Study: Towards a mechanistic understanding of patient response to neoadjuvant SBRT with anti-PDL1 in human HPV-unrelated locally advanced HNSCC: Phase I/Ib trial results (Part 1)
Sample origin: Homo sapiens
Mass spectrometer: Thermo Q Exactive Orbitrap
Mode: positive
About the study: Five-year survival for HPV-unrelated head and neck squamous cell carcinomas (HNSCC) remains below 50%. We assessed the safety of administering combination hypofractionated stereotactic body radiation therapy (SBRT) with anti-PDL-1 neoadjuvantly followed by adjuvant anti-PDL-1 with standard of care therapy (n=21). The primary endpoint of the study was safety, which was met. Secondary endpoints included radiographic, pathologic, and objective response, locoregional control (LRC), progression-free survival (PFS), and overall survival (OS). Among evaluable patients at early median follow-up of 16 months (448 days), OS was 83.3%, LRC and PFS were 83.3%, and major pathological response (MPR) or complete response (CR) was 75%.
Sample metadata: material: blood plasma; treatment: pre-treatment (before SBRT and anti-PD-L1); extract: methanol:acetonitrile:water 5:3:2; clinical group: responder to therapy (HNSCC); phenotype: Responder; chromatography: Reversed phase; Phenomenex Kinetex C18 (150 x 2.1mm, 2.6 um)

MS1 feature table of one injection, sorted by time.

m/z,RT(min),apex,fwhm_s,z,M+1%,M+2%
69.071,0.24,2.3e4,4,-,-,-
253.216,0.25,3.2e4,5,-,-,-
187.071,0.25,2.5e4,2,-,-,-
359.028,0.25,2.6e4,6,-,-,-
237.221,0.25,2.3e4,5,-,-,-
406.138,0.27,3.3e4,13,-,-,-
95.050,0.27,2.4e4,5,-,-,-
129.979,0.28,2.4e4,2,-,-,-
129.055,0.28,1.7e5,7,-,-,-
171.065,0.28,3.6e4,20,-,-,-
301.141,0.28,3.2e4,20,-,-,-
221.117,0.28,3.0e4,7,-,-,-
154.123,0.28,2.9e4,7,-,-,-
210.061,0.28,2.8e4,2,-,-,-
121.040,0.28,2.7e4,12,-,-,-
154.061,0.28,2.4e4,12,-,-,-
337.075,0.29,3.6e4,25,-,-,-
357.066,0.29,3.3e4,6,-,-,-
297.242,0.29,2.9e4,24,-,-,-
200.201,0.29,2.8e4,3,-,-,-
129.091,0.31,2.9e4,16,-,-,-
411.094,0.31,2.8e4,11,-,-,-
176.972,0.31,1.4e5,33,-,-,-
207.033,0.31,3.6e4,29,-,-,-
156.984,0.31,3.6e4,4,-,-,-
94.547,0.31,3.5e4,8,-,-,-
88.113,0.31,3.4e4,12,-,-,-
161.970,0.31,3.2e4,29,-,-,-
97.515,0.31,3.1e4,5,-,-,-
182.058,0.31,3.0e4,25,-,-,-
216.123,0.31,2.9e4,7,-,-,-
181.097,0.31,2.7e4,13,-,-,-
121.065,0.31,2.3e4,3,-,-,-
204.967,0.31,2.2e4,4,-,-,-
188.092,0.32,2.8e4,16,-,-,-
107.086,0.32,2.5e4,13,-,-,-
612.161,0.33,4.5e4,26,-,-,-
218.139,0.33,2.9e4,5,-,-,-
157.097,0.33,2.5e4,7,-,-,-
161.071,0.33,2.2e4,3,-,-,-
69.071,0.34,2.3e4,10,-,-,-
129.055,0.37,1.7e5,4,-,-,-
134.060,0.37,2.8e4,7,-,-,-
100.033,0.37,2.8e4,3,-,-,-
87.081,0.38,3.1e4,13,-,-,-
208.097,0.38,2.8e4,10,-,-,-
129.979,0.38,2.2e4,3,-,-,-
113.108,0.39,3.2e4,18,-,-,-
225.185,0.39,2.9e4,12,-,-,-
227.164,0.39,2.7e4,17,-,-,-
198.112,0.39,2.6e4,5,-,-,-
106.050,0.39,2.5e4,6,-,-,-
237.221,0.39,2.5e4,5,-,-,-
242.982,0.41,3.0e4,23,-,-,-
374.098,0.41,2.8e4,6,-,-,-
146.030,0.41,2.7e4,4,-,-,-
200.201,0.41,2.4e4,10,-,-,-
658.224,0.42,3.2e4,4,-,-,-
120.081,0.42,2.8e4,12,-,-,-
230.982,0.42,2.8e4,10,-,-,-
197.117,0.42,2.7e4,19,-,-,-
148.097,0.42,2.7e4,12,-,-,-
214.107,0.42,2.4e4,3,-,-,-
104.031,0.42,2.4e4,4,-,-,-
172.170,0.42,2.4e4,11,-,-,-
129.055,0.42,1.5e5,3,-,-,-
103.087,0.42,3.3e4,14,-,-,-
128.034,0.42,2.3e4,4,-,-,-
90.977,0.44,2.5e4,6,-,-,-
180.087,0.44,3.1e4,29,-,-,-
611.188,0.44,2.8e4,10,-,-,-
76.077,0.44,2.2e4,4,-,-,-
166.098,0.44,2.1e4,4,-,-,-
213.148,0.45,3.1e4,25,-,-,-
111.541,0.45,2.6e4,6,-,-,-
130.159,0.45,2.6e4,6,-,-,-
162.998,0.45,2.5e4,8,-,-,-
436.165,0.45,2.3e4,4,-,-,-
95.050,0.46,2.2e4,4,-,-,-
210.061,0.46,2.3e4,4,-,-,-
134.060,0.47,2.4e4,3,-,-,-
667.176,0.48,3.0e4,26,-,-,-
241.179,0.48,2.4e4,4,-,-,-
106.050,0.48,2.4e4,4,-,-,-
148.088,0.48,2.3e4,4,-,-,-
107.086,0.48,2.2e4,4,-,-,-
154.123,0.48,3.0e4,8,-,-,-
174.128,0.48,2.6e4,7,-,-,-
169.061,0.48,1.9e4,2,-,-,-
357.066,0.49,2.9e4,10,-,-,-
118.065,0.49,2.7e4,15,-,-,-
200.092,0.49,2.7e4,11,-,-,-
263.149,0.49,2.6e4,4,-,-,-
406.138,0.49,2.4e4,4,-,-,-
269.247,0.49,2.3e4,3,-,-,-
189.959,0.52,3.8e4,30,-,-,-
97.515,0.52,2.9e4,5,-,-,-
100.012,0.52,2.5e4,4,-,-,-
99.014,0.52,3.5e4,27,-,-,-
156.966,0.52,2.7e4,17,-,-,-
157.005,0.55,1.7e5,3,-,-,-
144.992,0.55,1.4e5,3,-,-,-
163.003,0.55,1.4e5,3,-,-,-
103.521,0.55,1.1e5,2,-,-,-
103.039,0.55,9.8e4,3,-,-,-
115.958,0.55,8.9e4,3,-,-,-
174.995,0.55,7.3e4,2,-,-,-
156.984,0.55,2.6e5,2,-,-,-
186.019,0.55,2.4e5,4,-,-,-
184.030,0.55,2.3e5,2,-,-,-
193.002,0.55,2.2e5,2,-,-,-
270.964,0.55,2.2e5,2,-,-,-
211.039,0.55,2.2e5,3,-,-,-
106.024,0.55,2.1e5,3,-,-,-
276.954,0.55,1.9e5,2,-,-,-
325.019,0.55,1.9e5,2,-,-,-
177.007,0.55,1.8e5,3,-,-,-
168.513,0.55,1.7e5,3,-,-,-
188.023,0.55,1.7e5,3,-,-,-
170.012,0.55,1.6e5,3,-,-,-
278.987,0.55,1.4e5,2,-,-,-
258.944,0.55,1.4e5,3,-,-,-
133.968,0.55,1.3e5,2,-,-,-
155.013,0.55,1.3e5,2,-,-,-
193.028,0.55,1.2e5,2,-,-,-
413.950,0.55,1.1e5,2,-,-,-
245.915,0.55,1.1e5,2,-,-,-
263.926,0.55,1.1e5,2,-,-,-
372.924,0.55,1.1e5,2,-,-,-
98.035,0.55,1.0e5,2,-,-,-
114.972,0.55,9.5e4,12,-,-,-
170.041,0.56,2.4e5,2,-,-,-
177.051,0.56,2.3e5,2,-,-,-
247.948,0.56,2.0e5,2,-,-,-
165.051,0.56,1.9e5,2,-,-,-
260.977,0.56,1.9e5,2,-,-,-
177.024,0.56,1.9e5,2,-,-,-
99.045,0.56,1.8e5,2,-,-,-
159.014,0.56,1.8e5,2,-,-,-
172.045,0.56,1.7e5,2,-,-,-
107.040,0.56,1.6e5,2,-,-,-
309.041,0.56,1.3e5,2,-,-,-
254.987,0.56,1.2e5,2,-,-,-
263.010,0.56,1.2e5,2,-,-,-
231.971,0.56,1.1e5,2,-,-,-
137.987,0.56,1.0e5,11,-,-,-
158.981,0.56,8.3e4,2,-,-,-
149.016,0.56,2.0e5,3,-,-,-
161.014,0.56,1.8e5,2,-,-,-
118.548,0.56,1.6e5,2,-,-,-
136.001,0.56,1.5e5,2,-,-,-
161.029,0.56,1.5e5,2,-,-,-
152.535,0.56,1.3e5,1,-,-,-
280.063,0.56,7.9e4,2,-,-,-
268.015,0.57,2.2e5,2,-,-,-
310.954,0.57,1.9e5,2,-,-,-
157.046,0.57,8.7e4,2,-,-,-
96.535,0.57,2.7e5,2,-,-,-
101.053,0.57,1.7e5,2,-,-,-
65.012,0.57,1.5e5,3,-,-,-
89.546,0.57,1.4e5,3,-,-,-
103.549,0.57,1.1e5,2,-,-,-
353.947,0.58,2.6e5,2,-,-,-
328.898,0.58,2.6e5,1,-,-,-
80.035,0.58,2.5e5,3,-,-,-
177.996,0.58,2.4e5,2,-,-,-
411.094,0.58,2.4e5,4,-,-,-
353.049,0.58,2.3e5,4,-,-,-
238.000,0.58,2.2e5,2,-,-,-
126.983,0.58,2.0e5,2,-,-,-
336.912,0.58,1.8e5,2,-,-,-
420.900,0.58,1.8e5,1,-,-,-
202.228,0.58,1.6e5,3,-,-,-
410.951,0.58,1.5e5,2,-,-,-
196.973,0.58,1.4e5,2,-,-,-
174.025,0.58,1.4e5,2,-,-,-
130.965,0.58,1.3e5,2,-,-,-
158.012,0.58,1.2e5,2,-,-,-
92.043,0.58,1.2e5,3,-,-,-
140.002,0.58,1.1e5,3,-,-,-
485.112,0.58,2.7e5,5,1,44,-
148.976,0.58,2.7e5,1,-,-,-
213.018,0.58,2.4e5,2,-,-,-
168.010,0.58,2.4e5,4,-,-,-
326.931,0.58,2.3e5,1,-,-,-
180.044,0.58,2.1e5,2,-,-,-
80.989,0.58,2.1e5,2,-,-,-
97.029,0.58,1.6e5,2,-,-,-
181.028,0.58,1.5e5,3,-,-,-
142.034,0.58,1.5e5,3,-,-,-
231.065,0.58,1.4e5,1,-,-,-
288.052,0.58,1.0e5,3,-,-,-
366.866,0.59,2.7e5,1,-,-,-
706.802,0.59,2.7e5,1,-,-,-
104.532,0.59,2.2e5,2,-,-,-
157.029,0.59,1.6e5,2,-,-,-
140.021,0.59,2.6e5,2,-,-,-
301.141,0.59,2.5e5,6,-,-,-
309.131,0.59,2.5e5,7,-,-,-
728.794,0.59,2.2e5,1,-,-,-
